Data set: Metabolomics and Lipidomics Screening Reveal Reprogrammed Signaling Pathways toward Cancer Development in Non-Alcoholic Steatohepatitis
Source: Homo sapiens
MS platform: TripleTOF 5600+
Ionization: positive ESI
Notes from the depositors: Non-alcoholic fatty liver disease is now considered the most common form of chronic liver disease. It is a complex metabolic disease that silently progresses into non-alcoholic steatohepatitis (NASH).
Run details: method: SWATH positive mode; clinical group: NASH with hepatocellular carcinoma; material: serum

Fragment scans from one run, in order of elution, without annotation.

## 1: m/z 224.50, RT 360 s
149.0227 (100); 205.1578 (96); 160.0741 (70); 138.0534 (61); 198.0762 (51); 85.0272 (50); 173.0790 (46); 217.1044 (39); 185.1276 (37); 220.1801 (35); 165.0543 (34); 159.0646 (33); 59.0592 (33); 111.1137 (28); 173.1276 (27); 126.0903 (26); 219.1730 (24); 207.1081 (24); 163.0978 (23); 145.1013 (22); 119.0822 (22); 129.0675 (21)

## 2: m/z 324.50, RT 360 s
173.1265 (100); 301.1293 (37); 306.1243 (29); 317.0997 (29); 321.0974 (29); 301.2196 (27); 319.1468 (24); 173.0900 (22); 182.0732 (22); 313.1937 (21); 112.8950 (20); 302.1576 (20); 199.1687 (19); 322.0953 (19); 322.1752 (19); 195.1118 (18); 130.0817 (18); 207.1050 (18); 321.1567 (16); 303.1316 (16); 237.0914 (16); 180.0786 (15)

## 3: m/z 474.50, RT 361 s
445.1151 (100); 429.0860 (88); 341.0133 (66); 446.1192 (32); 369.1194 (31); 430.0874 (30); 431.0814 (27); 447.1187 (26); 343.0155 (25); 342.0143 (24); 221.0816 (23); 295.1015 (21); 147.0621 (18); 471.1958 (17); 370.1211 (13); 281.0494 (12); 207.0282 (12); 449.1165 (11); 462.1786 (10); 469.1532 (10); 460.1659 (9); 451.1899 (9)

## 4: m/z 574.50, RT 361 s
551.2214 (100); 223.0786 (51); 553.2003 (50); 556.3137 (47); 565.5216 (44); 570.5027 (41); 557.1971 (40); 297.0913 (39); 112.8971 (38); 221.0893 (36); 559.1352 (33); 551.5010 (33); 304.7501 (30); 114.8929 (27); 570.4251 (27); 568.2820 (27); 541.2613 (26); 446.6812 (24); 399.7393 (23); 369.1226 (22); 562.2752 (20); 558.2506 (20)

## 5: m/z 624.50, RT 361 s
610.1780 (100); 355.0665 (69); 611.1846 (65); 612.1839 (54); 613.1765 (27); 356.0647 (23); 221.0839 (20); 357.0670 (15); 614.1799 (15); 617.3956 (14); 371.0995 (13); 281.0494 (11); 369.1199 (11); 295.1025 (10); 297.1084 (10); 607.5421 (10); 354.2351 (9); 610.2928 (7); 415.0355 (7); 282.0513 (6); 577.5015 (6); 337.2588 (6)

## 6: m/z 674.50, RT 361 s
429.0865 (100); 355.0719 (60); 341.0111 (51); 356.0759 (46); 655.3664 (30); 221.0806 (26); 431.0918 (26); 430.0873 (24); 112.8926 (21); 656.3621 (19); 664.5741 (17); 652.4498 (17); 655.3013 (17); 633.5342 (17); 369.1048 (16); 342.0119 (16); 494.8579 (15); 432.0820 (14); 207.0232 (13); 386.2180 (13); 659.6865 (13); 344.7387 (12)

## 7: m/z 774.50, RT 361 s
760.2537 (100); 759.2128 (96); 768.6962 (90); 766.6732 (75); 761.2164 (67); 766.3527 (45); 763.6809 (45); 768.4502 (45); 763.9034 (30); 756.5752 (30); 758.1891 (30); 758.2436 (30); 573.9035 (29); 646.4670 (28); 572.9035 (26); 505.1041 (24); 495.4236 (24); 483.3752 (24); 112.8980 (23); 755.6782 (22); 749.7811 (22); 756.5018 (22)

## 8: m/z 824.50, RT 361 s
791.8705 (100); 792.8976 (42); 355.0711 (23); 813.8470 (17); 572.9025 (14); 804.6273 (13); 728.4312 (12); 728.7971 (12); 211.0850 (12); 640.5009 (12); 791.9100 (11); 610.4866 (11); 596.5264 (11); 537.4699 (11); 820.3625 (10); 818.1878 (10); 816.4355 (10); 809.6625 (10); 114.8937 (9); 549.4900 (8); 521.4535 (8); 241.9970 (7)

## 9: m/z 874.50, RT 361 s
865.8291 (100); 872.3154 (75); 806.3507 (72); 577.5234 (68); 708.4455 (68); 860.3112 (66); 826.3679 (65); 866.3860 (63); 851.7994 (62); 868.3076 (58); 579.5226 (55); 112.8936 (44); 864.4418 (42); 211.0815 (41); 818.3453 (41); 422.2214 (38); 646.4598 (36); 870.3561 (33); 867.9497 (33); 866.0785 (33); 866.7985 (33); 863.7360 (33)

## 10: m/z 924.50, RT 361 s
741.2731 (100); 834.3154 (95); 901.7651 (83); 740.2820 (80); 907.2695 (77); 904.8083 (77); 912.2042 (66); 908.2576 (61); 908.8101 (55); 870.3340 (49); 922.0471 (45); 911.2810 (44); 910.4688 (44); 891.2701 (44); 881.3900 (44); 869.3898 (43); 824.5461 (42); 816.3428 (42); 742.2579 (40); 869.3138 (38); 605.5508 (36); 112.8930 (35)

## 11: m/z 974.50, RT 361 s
966.3489 (100); 944.3431 (66); 967.3229 (54); 967.3882 (48); 829.8163 (45); 968.3342 (42); 882.3041 (40); 958.3939 (30); 955.6066 (30); 945.3489 (30); 969.3284 (24); 922.2615 (24); 112.8926 (20); 953.4381 (18); 947.8473 (18); 946.3349 (18); 862.3297 (17); 768.5513 (16); 302.7580 (14); 966.2883 (12); 961.2815 (12); 896.5734 (12)

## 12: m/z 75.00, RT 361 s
59.0496 (100); 61.0345 (29); 53.0009 (14); 69.0448 (12); 60.0509 (10); 72.0814 (7); 55.0556 (5); 60.0781 (5); 72.0458 (4); 56.0487 (4); 55.0199 (3)

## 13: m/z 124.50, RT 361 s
118.0855 (100); 58.0641 (56); 59.0481 (45); 98.0588 (23); 65.0374 (22); 70.0638 (22); 73.0638 (20); 121.0282 (18); 91.0539 (16); 59.0721 (14); 109.0072 (12); 77.0383 (12); 55.0521 (12); 100.0738 (10); 81.0692 (10); 72.0786 (9); 83.0509 (9); 78.0338 (9); 119.0882 (9); 69.0699 (8); 122.0964 (8); 114.0624 (8)

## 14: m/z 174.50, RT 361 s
126.0909 (100); 98.0595 (28); 127.1217 (21); 86.0954 (19); 133.0640 (15); 120.0795 (13); 125.1054 (13); 105.0695 (13); 70.0646 (11); 143.1158 (9); 132.1019 (7); 162.1094 (6); 149.0235 (6); 135.0428 (6); 127.0950 (5); 156.0988 (5); 103.0522 (4); 134.0679 (4); 69.0691 (4); 77.0380 (4); 155.1151 (4); 170.0970 (4)

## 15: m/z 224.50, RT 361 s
205.1591 (100); 85.0287 (96); 160.0759 (80); 149.0228 (78); 198.0741 (59); 173.0811 (58); 138.0544 (56); 207.1092 (51); 219.1716 (49); 220.1832 (45); 59.0605 (43); 217.1034 (42); 185.1274 (38); 159.0650 (35); 129.0713 (33); 218.1267 (32); 206.1586 (30); 173.1252 (30); 165.0555 (30); 153.0785 (29); 115.0571 (28); 211.0873 (27)

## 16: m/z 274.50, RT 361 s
149.0237 (100); 150.0277 (11); 205.0869 (11); 261.1019 (6); 252.1644 (5); 251.2043 (5); 121.0279 (4); 219.1225 (3); 271.1945 (3); 259.2086 (3); 193.0927 (3); 267.1248 (3)

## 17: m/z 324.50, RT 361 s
321.1226 (100); 173.1291 (99); 301.1323 (56); 317.1042 (45); 197.9290 (41); 307.1114 (39); 306.1160 (38); 305.1506 (34); 322.1818 (32); 196.0899 (31); 112.8928 (30); 133.0814 (28); 283.1608 (27); 302.1658 (27); 131.0490 (26); 303.1255 (24); 303.1660 (24); 299.1420 (24); 199.1675 (23); 114.8927 (22); 305.0881 (21); 281.2466 (21)

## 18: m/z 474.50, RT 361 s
445.1239 (100); 341.0198 (85); 429.0901 (66); 446.1215 (46); 342.0198 (44); 431.0896 (34); 447.1208 (30); 369.1297 (27); 430.0878 (25); 221.0834 (24); 462.1480 (24); 207.0330 (23); 147.0640 (22); 343.0158 (22); 281.0518 (17); 453.1969 (15); 471.2006 (14); 464.1581 (14); 455.1893 (13); 451.4841 (13); 295.1095 (13); 444.1453 (11)

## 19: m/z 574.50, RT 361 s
313.2698 (100); 112.8944 (99); 563.2501 (81); 567.1279 (70); 369.1319 (66); 221.0869 (58); 569.2587 (58); 552.5057 (58); 551.5076 (57); 562.3723 (46); 554.4100 (46); 552.2308 (46); 533.1765 (45); 222.0842 (40); 267.1642 (40); 114.8934 (37); 571.4881 (35); 570.3880 (35); 566.2739 (35); 564.3869 (35); 563.5149 (35); 556.3303 (34)

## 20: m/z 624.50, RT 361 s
610.1835 (100); 611.1819 (69); 612.1797 (66); 355.0718 (40); 613.1821 (27); 221.0830 (13); 266.9950 (11); 617.4005 (11); 281.0507 (11); 356.0725 (11); 614.1911 (9); 357.0615 (8); 326.9578 (8); 415.0402 (7); 619.4152 (7); 112.8929 (7); 615.2483 (6); 369.1265 (6); 295.0990 (6); 615.1448 (5); 606.5953 (5); 556.5236 (5)

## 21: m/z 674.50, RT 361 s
429.0815 (100); 655.3708 (91); 430.0858 (43); 341.0145 (42); 355.0658 (37); 656.5703 (35); 431.0991 (24); 671.3775 (24); 523.4645 (21); 467.3604 (20); 207.0274 (20); 112.8955 (20); 221.0803 (19); 266.9934 (19); 667.5299 (18); 663.4569 (18); 661.2471 (18); 655.2399 (18); 654.5098 (18); 357.0659 (17); 338.6875 (17); 296.1001 (16)

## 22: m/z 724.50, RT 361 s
708.6077 (100); 551.5045 (80); 702.2869 (74); 716.4879 (58); 709.6180 (58); 467.3553 (57); 112.8958 (57); 211.0815 (48); 437.3594 (46); 579.5240 (45); 721.3363 (42); 712.6194 (42); 700.5888 (41); 701.2794 (37); 722.5863 (33); 715.4973 (33); 713.2122 (33); 713.5592 (33); 708.8815 (33); 707.5662 (33); 439.3217 (33); 655.5761 (32)

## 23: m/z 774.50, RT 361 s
758.2305 (100); 751.4733 (72); 760.2203 (54); 759.2402 (37); 572.9001 (32); 766.4308 (28); 578.5318 (24); 281.0490 (23); 761.2292 (21); 759.3279 (19); 721.6625 (18); 686.7675 (18); 535.9976 (16); 523.4904 (15); 521.4309 (15); 479.3553 (15); 762.2043 (14); 727.1625 (14); 112.8975 (13); 552.5130 (12); 272.1640 (11); 114.9020 (11)

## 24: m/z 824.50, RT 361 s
791.8704 (100); 112.8935 (23); 577.5282 (23); 792.8979 (21); 552.4980 (18); 813.8591 (17); 808.7265 (17); 551.5062 (16); 575.4963 (15); 211.0807 (13); 628.4401 (11); 577.4872 (10); 815.6610 (10); 355.0726 (10); 686.8019 (9); 628.6242 (9); 114.8917 (8); 584.5563 (8); 539.6985 (8); 815.2980 (7); 815.6207 (7); 803.3179 (7)

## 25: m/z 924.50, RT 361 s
906.2625 (100); 922.0259 (91); 741.2755 (75); 870.3330 (57); 912.2145 (46); 909.3104 (34); 916.4001 (29); 902.3965 (29); 869.2982 (29); 850.2766 (28); 740.2903 (26); 913.3350 (24); 909.6021 (24); 854.2660 (23); 578.5250 (23); 824.2785 (23); 904.8116 (22); 796.3257 (20); 611.2475 (20); 112.8943 (20); 921.8156 (20); 910.2461 (20)

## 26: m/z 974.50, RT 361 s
966.3441 (100); 967.3495 (70); 968.3526 (42); 944.3549 (42); 962.3677 (30); 945.3609 (29); 928.3229 (25); 961.3516 (21); 963.4282 (17); 956.3838 (17); 946.3740 (17); 740.2925 (15); 958.4769 (13); 896.2731 (12); 814.8868 (12); 686.4381 (11); 570.5499 (10); 956.7245 (8); 945.3055 (4); 920.3969 (4); 869.3190 (4); 813.8712 (4)

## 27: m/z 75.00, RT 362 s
59.0483 (100); 69.0436 (18); 60.0450 (14); 61.0337 (11); 53.0015 (8); 72.0814 (7); 55.0537 (6); 70.0616 (5); 58.0644 (4); 53.0374 (4); 72.0432 (4); 57.0668 (4); 67.0544 (3); 65.0353 (3); 51.0191 (3)

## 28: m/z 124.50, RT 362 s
118.0838 (100); 58.0637 (93); 59.0491 (46); 91.0532 (30); 59.0705 (30); 65.0373 (29); 98.0587 (27); 121.0263 (24); 72.0794 (22); 73.0631 (20); 77.0389 (19); 109.0096 (17); 79.0527 (14); 100.0737 (14); 61.0284 (13); 121.0848 (13); 55.0524 (13); 70.0644 (13); 69.0682 (11); 109.0639 (10); 81.0695 (10); 114.0906 (9)

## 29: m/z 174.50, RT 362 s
126.0909 (100); 86.0951 (32); 127.1217 (29); 98.0600 (27); 133.0645 (20); 120.0811 (15); 125.1068 (15); 105.0705 (12); 143.1172 (11); 70.0653 (9); 149.0220 (8); 162.1119 (7); 132.1030 (7); 69.0691 (6); 135.0439 (6); 156.1013 (5); 97.0628 (5); 100.0744 (5); 127.0950 (5); 155.1211 (4); 103.0539 (4); 71.0611 (4)

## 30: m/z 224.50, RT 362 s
205.1609 (100); 149.0235 (91); 85.0285 (88); 198.0771 (57); 207.1110 (56); 217.1031 (48); 173.0820 (47); 138.0562 (45); 159.0660 (43); 160.0762 (40); 59.0604 (37); 185.1310 (37); 165.0571 (34); 173.1292 (33); 93.0707 (33); 220.1853 (33); 153.0798 (30); 129.0686 (26); 221.1319 (25); 219.1755 (24); 155.0760 (24); 195.1237 (24)
